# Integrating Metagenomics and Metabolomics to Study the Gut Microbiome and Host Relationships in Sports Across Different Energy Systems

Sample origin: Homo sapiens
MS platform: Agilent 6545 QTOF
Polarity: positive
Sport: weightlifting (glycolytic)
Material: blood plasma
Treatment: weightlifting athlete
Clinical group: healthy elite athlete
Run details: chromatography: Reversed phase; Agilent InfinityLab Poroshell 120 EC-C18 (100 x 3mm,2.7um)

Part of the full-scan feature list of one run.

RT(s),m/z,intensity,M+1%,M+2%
668,542.322,1.1e5,28,-
668,184.074,8.5e4,7,-
668,1061.655,5.3e4,62,-
668,502.330,2.4e4,29,7
668,1066.129,2.1e4,160,-
668,1092.585,2.0e4,70,25
668,1050.656,1.7e4,135,-
668,791.987,1.3e4,77,-
668,619.258,1.3e4,37,7
668,547.299,1.2e4,64,-
668,562.309,9.8e3,41,20
668,806.462,9.3e3,125,-
669,1063.673,2.4e5,59,18
669,104.107,6.6e4,6,-
669,1087.671,5.1e4,60,22
669,522.392,2.9e4,-,-
669,1063.158,1.3e4,90,-
670,544.342,1.0e6,34,6
670,1085.655,2.1e4,73,-
671,566.323,4.2e4,33,-
671,582.296,1.2e4,25,-
676,424.343,8.1e4,27,5
680,298.348,1.7e5,22,3
680,508.340,1.6e4,25,6
682,520.341,9.9e4,30,5
684,496.344,1.4e6,45,8
684,184.074,3.3e5,6,1
684,991.675,1.9e5,53,16
684,518.323,1.1e5,28,-
684,1013.656,3.2e4,59,-
684,125.000,3.1e4,-,-
684,534.296,3.0e4,30,13
684,104.107,2.1e4,6,-
684,478.330,1.5e4,35,-
684,98.984,1.3e4,-,-
684,595.259,1.3e4,55,19
684,1044.585,1.2e4,60,20
684,1080.564,1.1e4,53,51
684,755.987,1.1e4,62,-
684,1016.636,1.0e4,-,-
684,538.309,9.1e3,30,21
688,546.356,6.5e4,27,7
690,570.356,3.7e4,39,10
690,431.317,1.6e4,24,-
693,332.332,9.3e3,28,-
696,454.294,5.4e4,26,4
696,235.170,1.8e4,12,-
697,504.309,9.9e3,36,-
699,104.107,9.8e4,6,-
699,1018.129,3.0e4,151,-
699,1002.657,2.1e4,112,-
699,755.987,1.1e4,91,-
700,991.679,1.5e6,78,26
700,497.347,1.4e6,30,4
700,496.434,5.1e5,-,-
700,496.458,3.8e5,-,-
700,496.483,2.7e5,-,-
700,184.073,1.5e5,5,2
700,1041.690,1.1e5,57,19
700,498.392,4.0e4,-,-
700,478.330,3.9e4,26,-
700,523.299,1.6e4,41,-
700,125.000,1.5e4,-,-
700,524.300,1.5e4,57,-
700,258.110,1.3e4,-,-
700,522.797,1.3e4,51,68
700,515.313,1.2e4,38,-
700,770.465,1.0e4,152,-
700,313.274,1.0e4,23,-
701,546.356,2.3e5,29,6
701,1013.655,7.1e4,58,-
702,518.323,1.3e5,26,6
702,1015.638,3.4e4,57,24
702,534.296,3.1e4,29,14
702,1044.585,2.1e4,61,-
702,595.258,1.4e4,-,-
702,538.309,9.6e3,-,-
703,480.309,1.4e4,25,-
703,1080.562,1.0e4,54,45
704,400.343,1.2e5,22,-
707,523.401,1.4e4,-,-
708,522.357,5.5e5,28,5
708,544.338,4.3e4,27,-
708,560.312,1.0e4,-,-
709,332.332,8.0e4,25,4
711,570.356,2.1e4,29,8
712,284.332,4.3e4,18,-
718,480.309,9.6e4,24,4
719,339.290,1.2e4,26,-
719,510.357,1.0e4,33,-
721,426.359,1.5e5,27,-
721,546.353,2.4e4,30,7
721,215.050,2.4e4,16,-
721,214.042,1.9e4,-,-
721,438.299,1.3e4,19,-
722,522.359,1.4e6,-,-
722,482.362,1.7e5,25,4
723,523.361,9.9e5,20,3
723,1043.706,4.2e5,55,17
723,104.107,6.2e4,7,-
